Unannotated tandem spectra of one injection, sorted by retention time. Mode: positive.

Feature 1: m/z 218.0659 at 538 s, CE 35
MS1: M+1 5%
m/z 200.1084=1000; 196.1425=150; 191.1670=45; 190.0969=183; 181.7967=41; 176.8901=181; 174.1521=200; 173.1069=165; 156.0600=147; 154.1026=267; 146.1594=104; 135.0745=52; 132.1282=48; 128.0745=80.

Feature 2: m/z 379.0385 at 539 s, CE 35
m/z 310.9561=1000; 309.9884=339.

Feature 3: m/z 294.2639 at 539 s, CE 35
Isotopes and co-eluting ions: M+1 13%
m/z 249.0610=1000.

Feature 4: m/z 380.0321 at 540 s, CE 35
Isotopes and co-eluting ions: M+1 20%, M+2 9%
m/z 311.9914=1000.

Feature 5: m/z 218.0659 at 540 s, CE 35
m/z 201.1145=185; 200.1201=1000; 196.9831=43; 190.1184=103; 189.2068=268; 188.1443=132; 176.9930=144; 154.2006=212; 147.0901=54; 134.1301=92; 128.0019=77; 114.9634=41.

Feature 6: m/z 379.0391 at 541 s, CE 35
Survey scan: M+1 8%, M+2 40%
m/z 310.9890=1000; 309.9764=293.

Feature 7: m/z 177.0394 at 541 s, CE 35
m/z 159.0222=50; 141.0400=1000; 129.0431=66; 95.0700=56.

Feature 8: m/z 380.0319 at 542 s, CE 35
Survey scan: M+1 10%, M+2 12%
m/z 311.9558=1000.

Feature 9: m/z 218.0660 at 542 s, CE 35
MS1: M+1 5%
m/z 201.1860=200; 200.1742=1000; 191.1964=165; 182.0256=239; 176.9552=102; 172.1549=851; 169.1180=66; 158.1740=110; 156.1881=104; 154.9520=46; 147.9876=103; 143.9004=65; 138.0898=58; 130.0894=65; 121.0960=72.

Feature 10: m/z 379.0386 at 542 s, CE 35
m/z 310.9527=1000; 310.0566=424.

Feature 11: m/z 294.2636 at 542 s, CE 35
m/z 249.1611=1000.

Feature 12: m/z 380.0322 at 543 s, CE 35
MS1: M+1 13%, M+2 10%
m/z 311.9774=1000.

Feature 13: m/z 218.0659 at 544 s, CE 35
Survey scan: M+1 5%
m/z 201.1729=170; 200.0380=1000; 190.9787=80; 189.9364=76; 177.0213=102; 172.1885=672; 158.0533=138; 156.1849=263; 155.1024=52; 146.1443=66.

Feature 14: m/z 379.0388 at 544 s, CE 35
m/z 311.0107=1000; 310.1350=415.

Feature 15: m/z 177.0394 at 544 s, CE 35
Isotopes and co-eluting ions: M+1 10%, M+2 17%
m/z 158.8778=52; 141.1178=1000; 129.1596=73.

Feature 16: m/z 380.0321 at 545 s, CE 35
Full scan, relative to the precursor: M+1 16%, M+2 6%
m/z 311.9021=1000.

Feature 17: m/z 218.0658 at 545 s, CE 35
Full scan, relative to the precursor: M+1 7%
m/z 215.8409=79; 209.0459=90; 201.0912=120; 199.9881=1000; 197.0661=63; 190.1686=486; 174.0441=89; 172.9445=63; 172.1597=489; 158.1408=203; 129.0167=77; 127.8851=101.

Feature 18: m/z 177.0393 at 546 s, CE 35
m/z 158.9540=52; 141.0604=1000; 129.1040=75; 95.0794=54.

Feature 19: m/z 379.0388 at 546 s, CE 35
m/z 310.9454=1000; 309.9694=324.

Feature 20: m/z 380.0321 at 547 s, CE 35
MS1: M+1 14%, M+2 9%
m/z 311.9515=1000.

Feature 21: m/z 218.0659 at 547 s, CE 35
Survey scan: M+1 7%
m/z 200.9766=84; 200.1119=1000; 197.0951=70; 177.1380=154; 172.9578=182; 172.1763=534; 154.0316=59; 128.0403=68; 71.9889=47.

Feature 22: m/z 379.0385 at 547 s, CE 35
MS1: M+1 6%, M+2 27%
m/z 310.9958=1000; 309.9871=320.

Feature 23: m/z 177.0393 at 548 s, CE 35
m/z 158.9671=53; 141.0083=1000; 129.0413=71; 95.0224=52.

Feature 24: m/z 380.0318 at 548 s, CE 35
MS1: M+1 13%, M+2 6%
m/z 311.9204=1000.

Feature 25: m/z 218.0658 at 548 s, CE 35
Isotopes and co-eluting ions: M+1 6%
m/z 200.1894=1000; 196.8928=121; 191.1524=109; 190.0816=164; 187.9410=91; 186.8205=126; 177.0427=154; 175.9980=96; 174.0319=199; 171.9755=276; 156.1752=69; 154.0231=89.

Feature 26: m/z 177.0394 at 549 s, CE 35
m/z 158.9964=52; 141.0094=1000; 129.0680=73; 95.0878=56.

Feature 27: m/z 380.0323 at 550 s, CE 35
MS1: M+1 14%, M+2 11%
m/z 311.9520=1000.

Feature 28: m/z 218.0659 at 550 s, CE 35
m/z 200.0349=1000; 190.1409=506; 183.0883=91; 177.1943=46; 175.1976=67; 172.1361=425; 161.9864=92; 158.1559=158; 154.0180=53; 150.1973=77; 148.1923=87; 133.1389=44; 119.1452=120; 106.0124=103; 84.0975=40.

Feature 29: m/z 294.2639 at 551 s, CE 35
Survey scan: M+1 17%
m/z 249.0447=1000.

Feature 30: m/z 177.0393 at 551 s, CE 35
m/z 141.0538=1000; 129.0755=44.

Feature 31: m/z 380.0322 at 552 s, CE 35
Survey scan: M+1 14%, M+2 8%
m/z 311.9546=1000.

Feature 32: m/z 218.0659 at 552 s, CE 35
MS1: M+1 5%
m/z 208.7605=158; 201.1982=90; 200.0174=1000; 190.0074=372; 182.2106=83; 177.1929=164; 176.0655=77; 172.1905=639; 158.0672=58; 156.0985=191; 153.9621=67; 148.1105=50; 144.1444=58; 107.9113=54.

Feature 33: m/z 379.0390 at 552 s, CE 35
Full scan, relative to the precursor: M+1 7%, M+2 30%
m/z 310.9477=1000; 309.9968=315.

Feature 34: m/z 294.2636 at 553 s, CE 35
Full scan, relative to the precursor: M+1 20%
m/z 249.0563=1000.

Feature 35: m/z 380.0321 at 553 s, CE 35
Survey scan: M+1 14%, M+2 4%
m/z 311.9891=1000.

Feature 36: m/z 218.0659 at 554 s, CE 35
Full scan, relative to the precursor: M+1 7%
m/z 209.1891=92; 201.1008=324; 200.0137=1000; 190.0110=502; 186.2121=94; 176.8800=80; 174.1044=264; 172.1467=584; 160.0933=112; 158.1567=130; 155.0521=63; 154.0080=234; 146.9532=70; 117.8711=100; 114.0576=61; 85.9835=46.

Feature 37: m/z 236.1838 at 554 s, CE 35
m/z 166.1319=471; 87.1106=542; 86.1034=1000.

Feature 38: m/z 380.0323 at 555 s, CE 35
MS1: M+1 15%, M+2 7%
m/z 311.9405=1000.

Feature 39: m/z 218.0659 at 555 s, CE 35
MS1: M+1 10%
m/z 201.1870=151; 200.1463=1000; 189.9893=224; 188.0089=63; 176.9862=226; 174.1123=86; 172.1406=962; 168.1352=88; 158.2000=255; 154.1718=158; 118.0198=103; 85.1145=45.

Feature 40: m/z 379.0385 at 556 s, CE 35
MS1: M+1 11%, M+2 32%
m/z 310.9463=1000; 309.9847=304.

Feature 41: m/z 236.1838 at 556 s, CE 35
m/z 166.1982=538; 86.1215=1000.

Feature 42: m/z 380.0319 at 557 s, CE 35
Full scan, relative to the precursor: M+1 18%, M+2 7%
m/z 311.9751=1000.

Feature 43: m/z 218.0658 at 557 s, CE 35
m/z 201.0551=137; 200.1305=1000; 190.2452=426; 188.0532=143; 182.2254=108; 176.9669=108; 174.2124=242; 172.1241=344; 161.1553=50; 154.1318=71; 148.0100=87; 128.1237=75; 111.1105=59.

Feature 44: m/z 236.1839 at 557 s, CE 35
m/z 166.1320=479; 151.1296=50; 86.1106=1000.

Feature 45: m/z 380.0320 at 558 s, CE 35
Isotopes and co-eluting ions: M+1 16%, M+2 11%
m/z 311.9516=1000.

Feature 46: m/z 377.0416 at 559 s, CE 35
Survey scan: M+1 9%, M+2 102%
m/z 308.9839=1000; 307.9745=323.

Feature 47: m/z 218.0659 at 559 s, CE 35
m/z 209.1675=87; 203.1461=42; 201.2176=81; 200.0790=889; 195.0061=44; 190.2126=344; 189.1433=63; 183.0365=43; 182.1471=96; 172.1628=1000; 167.7894=112; 162.1308=49; 159.1856=106; 158.1304=92; 156.1251=549; 148.1042=156; 146.9119=43; 145.8770=57; 129.9891=94; 120.0826=69; 97.0131=79.

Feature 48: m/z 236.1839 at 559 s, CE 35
m/z 151.1846=50; 87.1088=609; 86.0973=1000.

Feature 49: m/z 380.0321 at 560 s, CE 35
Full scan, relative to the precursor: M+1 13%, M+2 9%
m/z 311.9562=1000.

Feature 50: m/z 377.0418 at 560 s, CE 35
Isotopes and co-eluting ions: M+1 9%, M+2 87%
m/z 309.0207=1000; 308.0035=318.

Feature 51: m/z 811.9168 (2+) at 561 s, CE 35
m/z 1223.5098=96; 1222.5601=64; 1166.6121=153; 1165.6299=123; 1164.5522=53; 1067.5186=60; 1066.5472=52; 794.4202=65; 789.4550=78; 788.7919=178; 737.9175=233; 737.3107=1000; 736.6957=392; 728.5745=47; 724.0175=50; 723.2277=179; 681.4063=141; 680.5522=539; 666.9965=123; 666.0402=57.

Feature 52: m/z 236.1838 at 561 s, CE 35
m/z 166.2122=538; 151.0604=49; 87.1025=594; 86.1048=1000.

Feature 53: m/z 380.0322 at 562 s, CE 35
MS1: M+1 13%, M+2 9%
m/z 311.9603=1000.

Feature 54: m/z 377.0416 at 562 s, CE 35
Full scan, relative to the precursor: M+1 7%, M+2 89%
m/z 309.0057=1000; 308.0046=275.

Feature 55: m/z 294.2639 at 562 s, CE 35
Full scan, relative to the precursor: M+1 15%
m/z 249.0708=1000.

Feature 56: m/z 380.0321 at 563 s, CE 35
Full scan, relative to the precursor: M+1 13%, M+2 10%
m/z 311.9418=1000.

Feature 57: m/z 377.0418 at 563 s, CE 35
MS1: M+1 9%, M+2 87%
m/z 308.9460=1000; 307.9612=333.

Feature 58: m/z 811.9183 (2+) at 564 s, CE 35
m/z 1223.4948=72; 1222.4468=58; 1167.5557=52; 1166.5325=193; 1165.5291=179; 1164.5247=72; 1067.5459=99; 1066.4376=76; 802.3478=75; 794.0768=132; 789.0073=272; 738.4282=65; 737.4965=1000; 736.7944=566; 723.4915=139; 722.7374=51; 680.9257=536; 680.1462=297; 666.8403=109; 666.1262=75.

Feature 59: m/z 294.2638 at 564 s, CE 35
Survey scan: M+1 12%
m/z 249.0501=1000.

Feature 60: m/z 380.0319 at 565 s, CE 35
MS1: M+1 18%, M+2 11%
m/z 311.9064=1000.

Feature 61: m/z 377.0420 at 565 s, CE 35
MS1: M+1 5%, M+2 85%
m/z 309.0122=1000; 308.1471=422.

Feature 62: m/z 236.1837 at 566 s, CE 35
m/z 166.1520=502; 151.1335=42; 86.1205=1000.

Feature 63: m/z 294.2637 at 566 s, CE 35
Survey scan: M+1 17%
m/z 249.0283=1000.

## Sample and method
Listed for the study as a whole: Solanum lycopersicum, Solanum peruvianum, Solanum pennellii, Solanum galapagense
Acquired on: LTQ-FT (Thermo Fisher Scientific)
Sample: tissue: fruit; cultivar: LA0372; organism: Solanum peruvianum
Study: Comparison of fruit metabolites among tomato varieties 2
